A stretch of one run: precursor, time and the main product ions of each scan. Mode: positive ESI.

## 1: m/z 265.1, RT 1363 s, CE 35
118.8 36, 135.9 44, 171.9 3, 230.0 30, 247.2 42,
248.0 100

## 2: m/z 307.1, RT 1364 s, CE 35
130.0 5, 178.0 7, 217.0 100, 289.0 4, 298.5 3

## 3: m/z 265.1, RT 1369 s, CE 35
118.8 38, 135.9 51, 229.9 36, 247.2 47, 248.0 100

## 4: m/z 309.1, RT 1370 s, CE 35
179.9 12, 217.0 100

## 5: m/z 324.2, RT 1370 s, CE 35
268.2 100

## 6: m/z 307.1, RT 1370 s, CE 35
129.9 4, 177.9 7, 217.0 100, 289.1 3, 298.6 3

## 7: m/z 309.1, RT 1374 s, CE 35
180.0 10, 217.0 100

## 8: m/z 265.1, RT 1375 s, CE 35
118.8 46, 135.9 48, 229.9 38, 247.3 47, 248.0 100

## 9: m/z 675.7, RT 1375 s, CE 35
265.1 21, 333.1 56, 483.1 60, 502.0 21, 577.1 18,
617.5 100, 639.3 11, 655.7 85, 656.8 54

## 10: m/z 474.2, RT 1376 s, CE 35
257.4 20, 288.9 24, 311.9 36, 324.8 29, 343.1 13,
368.1 23, 376.3 12, 382.1 20, 384.8 20, 456.0 100

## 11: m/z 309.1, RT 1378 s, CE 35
180.0 10, 217.0 100

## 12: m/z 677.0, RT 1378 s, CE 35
452.9 100, 456.2 30, 487.7 36, 514.6 42, 515.2 98,
531.1 63, 543.1 57, 598.8 36

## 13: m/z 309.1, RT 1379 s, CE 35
179.9 6, 181.0 9, 217.0 44, 218.0 100, 292.1 3

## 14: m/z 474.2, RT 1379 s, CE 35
133.2 75, 144.5 20, 288.9 20, 294.1 100, 311.9 97,
327.3 33, 344.7 19, 427.3 33, 454.0 26, 456.0 46

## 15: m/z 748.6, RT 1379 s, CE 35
377.2 20, 527.4 61, 558.8 100, 597.3 28, 655.3 81

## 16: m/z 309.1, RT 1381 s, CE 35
180.0 7, 181.0 9, 217.0 43, 218.0 100

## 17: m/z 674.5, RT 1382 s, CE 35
331.1 52, 349.4 100, 385.1 62, 447.0 72, 543.0 75,
546.3 69, 554.2 72, 568.0 68, 581.9 52, 592.5 59

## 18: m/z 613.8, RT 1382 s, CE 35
242.4 7, 288.3 6, 306.1 8, 355.2 93, 356.0 13,
484.0 100, 485.2 20, 509.2 12, 593.6 8, 595.1 22

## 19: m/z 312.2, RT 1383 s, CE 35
131.9 100, 180.9 13, 182.1 7, 183.1 7, 217.0 38,
218.0 94, 219.1 9, 220.1 24, 294.0 28, 295.2 13

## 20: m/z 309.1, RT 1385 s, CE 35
180.0 6, 181.0 8, 217.0 40, 218.0 100

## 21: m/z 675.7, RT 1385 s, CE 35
417.0 25, 431.3 66, 497.8 41, 543.3 49, 544.2 100,
577.7 60, 582.9 34, 585.4 58, 633.0 44

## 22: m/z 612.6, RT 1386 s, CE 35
208.9 19, 330.0 13, 349.2 20, 355.0 70, 380.9 15,
484.2 100, 514.2 18, 575.1 14, 594.2 22, 595.5 32

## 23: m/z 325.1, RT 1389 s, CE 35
212.0 3, 268.1 100, 269.1 21, 271.0 3, 288.8 13

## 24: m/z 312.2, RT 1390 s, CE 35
132.0 100, 181.0 11, 182.0 6, 217.0 26, 218.1 71,
219.1 7, 220.1 13, 271.0 5, 294.1 11, 295.1 6

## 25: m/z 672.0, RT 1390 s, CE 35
314.8 36, 358.0 26, 450.3 47, 486.9 51, 492.3 27,
512.5 35, 542.1 79, 579.1 100, 628.4 30, 654.4 39

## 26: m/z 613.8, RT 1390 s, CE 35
355.2 71, 356.1 9, 384.0 12, 484.2 100, 485.4 16,
499.0 7, 537.9 23, 577.8 7, 595.1 13, 596.0 14

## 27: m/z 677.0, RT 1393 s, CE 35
353.2 100, 434.3 82, 490.5 74, 526.2 54, 545.0 62,
559.0 52, 582.7 29, 627.8 47, 659.3 31, 660.3 60

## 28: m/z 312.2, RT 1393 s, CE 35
132.0 100, 181.0 11, 182.0 7, 217.0 17, 218.0 61,
219.1 4, 220.1 13, 271.0 5, 293.9 13

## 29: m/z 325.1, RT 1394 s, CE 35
212.0 4, 268.1 100, 269.2 22, 271.0 3, 288.8 12

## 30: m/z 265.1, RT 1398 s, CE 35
118.9 39, 135.9 48, 171.9 4, 229.9 35, 247.2 48,
248.0 100

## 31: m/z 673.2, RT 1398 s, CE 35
265.1 37, 495.9 86, 543.8 100, 562.8 28, 588.2 79,
627.5 49, 654.8 26

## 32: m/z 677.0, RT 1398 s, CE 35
277.0 36, 425.3 24, 433.9 93, 434.7 100, 495.8 42,
515.5 97, 544.9 27, 578.6 27, 588.8 28, 596.6 69

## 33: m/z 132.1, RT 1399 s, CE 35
85.9 100

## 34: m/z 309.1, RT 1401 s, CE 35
180.0 10, 217.0 100

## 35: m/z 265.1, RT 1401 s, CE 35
118.8 36, 135.9 38, 229.9 32, 247.1 33, 248.0 100

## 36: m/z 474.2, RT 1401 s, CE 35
288.8 17, 293.9 100, 297.3 14, 311.2 26, 311.9 88,
324.9 51, 343.3 24, 426.2 17, 438.3 14, 455.9 22

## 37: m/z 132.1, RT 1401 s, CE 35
85.9 100

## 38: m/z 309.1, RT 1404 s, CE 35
180.0 10, 217.0 100

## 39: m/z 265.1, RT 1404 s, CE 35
118.8 32, 135.9 37, 171.9 3, 229.9 32, 247.0 29,
248.0 100

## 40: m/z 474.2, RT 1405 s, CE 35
145.0 5, 288.9 9, 293.7 27, 294.3 19, 306.7 6,
311.9 100, 325.0 67, 389.5 7, 428.1 7, 456.2 25

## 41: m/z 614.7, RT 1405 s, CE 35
355.1 78, 356.4 92, 357.3 66, 403.9 37, 482.8 37,
485.2 100, 486.2 90, 521.8 40, 550.0 25, 571.2 26

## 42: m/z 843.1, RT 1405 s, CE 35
636.0 87, 661.7 33, 668.9 62, 712.1 100

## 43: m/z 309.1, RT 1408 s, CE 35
180.0 11, 216.9 100

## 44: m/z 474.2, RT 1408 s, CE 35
163.0 14, 259.0 21, 293.8 56, 306.7 13, 311.8 100,
323.8 16, 324.9 31, 343.3 23, 344.9 19, 430.4 21

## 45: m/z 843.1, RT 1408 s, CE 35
534.8 20, 691.9 32, 705.2 100, 745.1 35, 799.0 42

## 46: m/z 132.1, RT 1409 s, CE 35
85.8 100

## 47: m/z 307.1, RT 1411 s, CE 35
130.0 4, 178.0 8, 217.0 100

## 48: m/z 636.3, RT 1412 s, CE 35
247.2 10, 270.8 13, 288.9 67, 307.2 10, 324.8 100,
342.8 78, 474.2 46, 498.1 8, 618.3 14, 627.0 32

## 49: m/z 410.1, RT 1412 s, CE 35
145.0 57, 176.9 7, 199.0 6, 256.1 14, 274.0 80,
281.0 100, 288.1 8, 306.0 41, 324.1 10, 392.0 11

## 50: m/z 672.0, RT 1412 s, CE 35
208.1 28, 394.1 77, 407.9 35, 464.2 45, 507.9 36,
538.7 37, 540.2 100, 601.9 32, 616.7 35, 627.2 30

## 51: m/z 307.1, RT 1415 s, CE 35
129.9 4, 177.9 7, 217.0 100, 298.6 3

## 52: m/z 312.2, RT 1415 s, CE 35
132.0 100, 180.9 14, 218.1 4, 294.1 13

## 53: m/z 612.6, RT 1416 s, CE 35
355.1 75, 409.3 4, 466.0 3, 484.2 100, 595.2 32

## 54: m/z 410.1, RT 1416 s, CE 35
145.0 67, 177.0 7, 195.0 5, 256.1 15, 263.0 5,
274.1 83, 281.0 100, 306.1 30, 324.0 11, 392.1 16

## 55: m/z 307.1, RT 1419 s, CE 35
130.0 4, 178.0 6, 217.0 100

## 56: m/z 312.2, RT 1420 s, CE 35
131.9 100, 181.1 12, 271.0 5, 284.3 3, 293.9 9

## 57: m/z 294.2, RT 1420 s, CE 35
276.0 100

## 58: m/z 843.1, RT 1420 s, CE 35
663.0 100, 708.4 44, 711.0 43, 738.5 16, 824.1 51

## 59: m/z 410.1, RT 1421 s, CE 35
145.0 64, 177.0 4, 199.0 6, 256.1 16, 262.9 5,
274.1 100, 281.0 97, 306.0 19, 324.0 5, 392.0 11

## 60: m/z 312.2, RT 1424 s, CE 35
131.9 100, 181.0 14, 294.1 10

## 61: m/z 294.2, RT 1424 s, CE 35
276.1 100

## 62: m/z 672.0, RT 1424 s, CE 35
285.2 55, 320.0 100, 444.6 20, 451.0 41, 465.0 53,
490.8 46, 540.0 34, 581.5 79, 608.3 47, 626.3 36

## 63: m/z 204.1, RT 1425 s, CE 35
95.8 19, 113.9 56, 125.9 42, 137.9 22, 143.9 14,
150.0 7, 156.0 25, 162.9 10, 167.9 100, 186.0 63

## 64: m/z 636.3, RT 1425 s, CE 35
223.0 12, 252.9 13, 271.1 33, 288.8 35, 325.0 100,
453.9 13, 459.4 13, 538.0 10, 576.0 11, 618.1 29

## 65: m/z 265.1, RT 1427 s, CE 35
118.8 38, 136.0 42, 229.8 32, 247.1 42, 247.9 100

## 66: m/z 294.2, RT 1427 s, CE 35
276.1 100

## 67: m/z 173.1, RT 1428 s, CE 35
80.7 8, 108.8 9, 117.0 8, 127.0 39, 130.9 10,
131.9 100, 145.0 27, 149.9 5, 154.9 48, 155.9 11

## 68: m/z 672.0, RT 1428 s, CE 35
384.2 100, 467.3 77, 471.6 65, 480.2 63, 492.2 53,
524.3 59, 542.2 97, 545.9 50, 599.1 50, 602.7 91

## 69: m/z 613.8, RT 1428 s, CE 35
355.1 42, 482.1 6, 484.1 100, 485.0 20, 583.8 7,
595.1 35, 596.3 5

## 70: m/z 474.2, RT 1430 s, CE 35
288.9 26, 293.3 24, 293.9 67, 306.8 26, 311.8 100,
324.9 46, 341.2 16, 429.0 19, 456.1 30, 465.0 25

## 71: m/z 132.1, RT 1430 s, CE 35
85.8 100

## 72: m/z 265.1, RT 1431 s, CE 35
118.9 49, 135.9 58, 229.9 34, 247.2 47, 248.0 100

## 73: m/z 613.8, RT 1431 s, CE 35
268.7 7, 355.1 78, 410.2 6, 482.0 6, 484.1 100,
485.2 11, 523.2 5, 538.2 7, 595.2 24, 596.2 11

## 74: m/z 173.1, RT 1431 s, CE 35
58.9 5, 80.8 7, 114.9 5, 117.1 6, 127.0 37,
131.3 28, 131.9 100, 144.9 38, 154.9 62, 156.0 16

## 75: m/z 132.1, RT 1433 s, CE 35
85.8 100

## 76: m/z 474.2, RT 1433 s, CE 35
189.3 12, 293.8 25, 311.8 100, 325.0 19, 341.0 5,
359.4 17, 384.3 13, 428.3 5, 440.4 10, 456.1 11

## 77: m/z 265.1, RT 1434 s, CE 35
118.8 62, 135.9 71, 172.0 3, 229.9 31, 247.1 40,
247.9 100

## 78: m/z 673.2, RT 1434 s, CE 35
348.6 53, 469.5 23, 491.0 100, 497.2 29, 537.2 94,
542.0 39, 566.7 96, 583.3 53, 614.2 74, 654.5 27

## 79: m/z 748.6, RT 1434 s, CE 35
555.8 18, 567.3 30, 586.2 19, 587.1 20, 612.0 30,
617.1 100, 673.5 22, 719.5 17, 730.1 71, 731.0 19

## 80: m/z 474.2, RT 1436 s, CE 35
144.9 25, 288.7 64, 294.1 100, 311.3 64, 312.0 100,
317.7 39, 325.1 55, 398.8 26, 438.2 39, 456.2 54

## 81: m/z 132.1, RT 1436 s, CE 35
85.8 100

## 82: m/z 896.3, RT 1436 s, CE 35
306.9 27, 333.1 17, 351.0 100, 438.8 20, 446.6 22,
482.7 35, 578.8 23, 614.6 32, 746.2 20, 763.9 26

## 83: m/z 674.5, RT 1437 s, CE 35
382.4 38, 407.8 17, 413.7 14, 415.1 13, 435.6 21,
498.9 29, 512.4 15, 542.8 100, 584.1 35, 655.9 96

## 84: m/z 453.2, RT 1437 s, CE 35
290.9 16, 322.1 100, 339.6 11, 386.1 10, 392.7 17,
407.0 20, 421.7 23, 436.3 19, 443.8 52, 452.9 19

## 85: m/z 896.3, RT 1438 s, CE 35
265.0 20, 273.1 18, 306.7 17, 350.3 21, 350.9 100,
440.8 13, 446.7 24, 482.1 17, 614.7 29, 764.1 14

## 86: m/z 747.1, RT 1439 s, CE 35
326.1 10, 507.1 50, 543.2 28, 592.3 33, 603.4 25,
612.7 12, 615.9 100, 649.9 13, 656.3 27, 729.2 19

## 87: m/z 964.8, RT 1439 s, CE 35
633.0 49, 699.8 100, 782.9 60, 835.2 77, 905.5 54

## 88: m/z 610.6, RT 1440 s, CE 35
404.4 39, 449.0 63, 474.4 37, 479.0 80, 479.8 45,
497.1 100, 544.6 39, 592.2 57, 593.6 44, 594.4 62

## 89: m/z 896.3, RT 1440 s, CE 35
307.1 22, 350.3 19, 351.0 100, 447.0 47, 482.2 53,
482.9 23, 578.6 28, 614.6 51, 746.2 50, 764.0 14

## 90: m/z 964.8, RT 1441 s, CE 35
430.3 10, 698.2 26, 705.9 19, 835.3 21, 874.3 8,
926.5 18, 946.0 100

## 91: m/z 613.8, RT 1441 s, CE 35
236.0 16, 355.1 70, 366.1 16, 421.8 13, 478.3 24,
482.3 25, 484.2 100, 485.1 14, 595.1 52, 596.3 41

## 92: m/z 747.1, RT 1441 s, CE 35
482.0 28, 511.0 31, 570.1 43, 585.4 100, 615.7 30,
649.0 47, 657.2 49, 666.3 39, 717.5 32, 729.9 35

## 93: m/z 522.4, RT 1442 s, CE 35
180.1 11, 199.6 11, 341.4 13, 387.8 13, 391.1 100,
422.5 11, 457.7 18, 468.7 17, 489.6 12, 504.3 29

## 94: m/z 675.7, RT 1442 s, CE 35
412.4 100, 544.7 45, 547.3 50, 584.8 88, 588.8 42,
627.7 89, 642.8 68, 654.7 48, 655.4 37, 658.3 47

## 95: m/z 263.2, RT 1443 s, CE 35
132.0 7, 199.1 11, 200.9 8, 202.4 6, 217.1 28,
227.0 58, 234.9 24, 239.6 8, 245.1 100, 246.1 9

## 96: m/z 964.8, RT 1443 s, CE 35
577.2 58, 706.5 100, 834.4 60, 946.0 76, 947.6 85

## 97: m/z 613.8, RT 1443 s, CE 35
355.0 35, 383.8 13, 394.0 11, 482.2 13, 484.2 100,
485.2 10, 568.9 15, 570.3 17, 595.1 34, 596.3 46

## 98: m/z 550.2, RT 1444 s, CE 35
421.3 100, 532.2 19

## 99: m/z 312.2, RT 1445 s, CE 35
132.0 100, 181.0 17, 294.1 5

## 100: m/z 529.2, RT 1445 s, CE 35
265.2 100, 365.7 8, 367.1 5, 382.1 4, 398.1 5,
413.1 4, 446.0 4, 511.0 9

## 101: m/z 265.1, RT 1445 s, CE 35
118.8 99, 119.8 73, 135.8 100, 136.9 96, 203.0 4,
248.1 10, 249.0 23

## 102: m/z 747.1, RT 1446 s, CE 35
256.5 21, 265.0 25, 274.2 35, 380.9 35, 425.4 30,
565.3 23, 626.8 100, 629.4 24, 709.2 18, 728.4 86

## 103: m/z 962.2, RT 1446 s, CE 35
603.6 32, 668.8 53, 697.7 18, 699.1 100, 848.3 34,
914.1 53

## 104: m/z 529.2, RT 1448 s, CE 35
265.1 100, 291.2 5

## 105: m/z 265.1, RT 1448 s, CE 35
118.8 94, 119.8 75, 135.9 100, 136.9 89, 202.9 3,
248.2 8, 249.1 20

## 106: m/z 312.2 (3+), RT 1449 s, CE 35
132.0 100, 181.0 15, 265.7 4, 271.0 4, 294.0 18

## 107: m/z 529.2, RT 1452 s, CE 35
248.0 4, 265.0 100

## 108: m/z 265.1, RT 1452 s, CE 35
118.9 84, 119.8 68, 135.9 100, 136.9 79, 248.1 6,
249.0 17

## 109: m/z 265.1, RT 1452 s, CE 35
118.9 20, 119.9 12, 120.9 94, 135.9 22, 137.0 15,
137.9 100, 249.0 6, 250.0 12

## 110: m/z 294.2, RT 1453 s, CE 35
276.1 100

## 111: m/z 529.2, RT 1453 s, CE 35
212.8 4, 265.0 100, 266.0 96, 343.2 5, 400.9 3,
440.2 6, 470.9 9, 477.7 10, 493.9 7, 512.1 10

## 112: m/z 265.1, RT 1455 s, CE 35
118.9 81, 135.9 100, 248.0 11

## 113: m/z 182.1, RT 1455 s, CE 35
135.9 24, 164.9 100

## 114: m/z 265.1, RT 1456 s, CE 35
118.9 19, 119.9 10, 120.8 90, 135.9 19, 136.9 12,
137.9 100, 249.0 4, 250.0 12

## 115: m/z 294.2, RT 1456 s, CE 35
276.1 100

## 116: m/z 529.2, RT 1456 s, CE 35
265.0 78, 266.0 100, 338.9 6, 395.9 4, 438.2 4,
457.2 7, 486.2 7, 494.0 16, 512.2 4, 513.5 5

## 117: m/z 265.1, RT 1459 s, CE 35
118.9 89, 135.8 100, 248.0 9

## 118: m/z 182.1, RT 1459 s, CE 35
135.9 25, 164.9 100

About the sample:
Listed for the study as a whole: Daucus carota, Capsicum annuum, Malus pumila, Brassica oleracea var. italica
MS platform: LTQ-FT (Thermo Fisher Scientific)
Run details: isolate: KDRI2022_SE62_KP012; organism: Allium cepa; tissue: peeled bulb
Project: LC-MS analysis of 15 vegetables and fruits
